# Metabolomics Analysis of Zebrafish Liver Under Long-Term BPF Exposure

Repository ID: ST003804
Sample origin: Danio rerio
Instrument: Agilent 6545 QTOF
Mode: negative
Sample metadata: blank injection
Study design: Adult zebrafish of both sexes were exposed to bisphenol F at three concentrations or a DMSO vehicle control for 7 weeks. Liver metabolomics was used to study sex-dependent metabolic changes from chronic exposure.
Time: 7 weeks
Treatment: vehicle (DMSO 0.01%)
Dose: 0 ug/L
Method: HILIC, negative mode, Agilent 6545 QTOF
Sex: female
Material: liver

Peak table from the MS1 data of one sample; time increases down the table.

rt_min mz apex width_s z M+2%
5.16 341.0 4.5e2 7 - -
5.16 329.2 3.3e2 6 - -
5.18 149.0 7.0e2 10 - -
5.18 348.9 5.4e2 16 - -
5.18 125.9 5.4e2 23 - -
5.20 346.9 6.6e2 15 - -
5.20 199.0 4.9e2 230 - -
5.21 195.9 3.1e2 8 - -
5.21 362.9 3.1e2 5 - -
5.23 272.9 5.6e2 55 - -
5.23 256.2 3.7e2 104 - -
5.25 184.1 5.6e2 59 - -
5.26 129.1 4.2e2 8 - -
5.26 335.0 3.7e2 6 - -
5.28 236.1 5.7e2 7 - -
5.28 239.0 5.7e2 5 - -
5.28 242.1 4.6e2 6 - -
5.28 309.0 4.5e2 7 - -
5.30 152.0 5.8e2 11 - -
5.30 117.0 5.5e2 55 - -
5.30 492.9 4.9e2 22 - -
5.30 321.1 4.9e2 4 - -
5.30 518.9 4.6e2 23 - -
5.30 220.1 4.6e2 10 - -
5.30 440.9 3.9e2 20 - -
5.31 413.9 4.9e2 20 - -
5.31 397.9 4.9e2 19 - -
5.31 373.0 4.8e2 24 - -
5.31 305.1 3.5e2 7 - -
5.31 546.9 2.6e2 9 - -
5.33 89.0 5.4e2 9 - -
5.33 116.0 4.4e2 8 - -
5.33 416.9 4.2e2 21 - -
5.33 229.1 3.5e2 30 - -
5.33 418.0 2.7e2 8 - -
5.35 132.0 5.4e2 7 - -
5.35 306.1 3.3e2 5 - -
5.36 175.1 6.5e2 22 - -
5.36 161.1 4.4e2 10 - -
5.36 258.2 2.8e2 5 - -
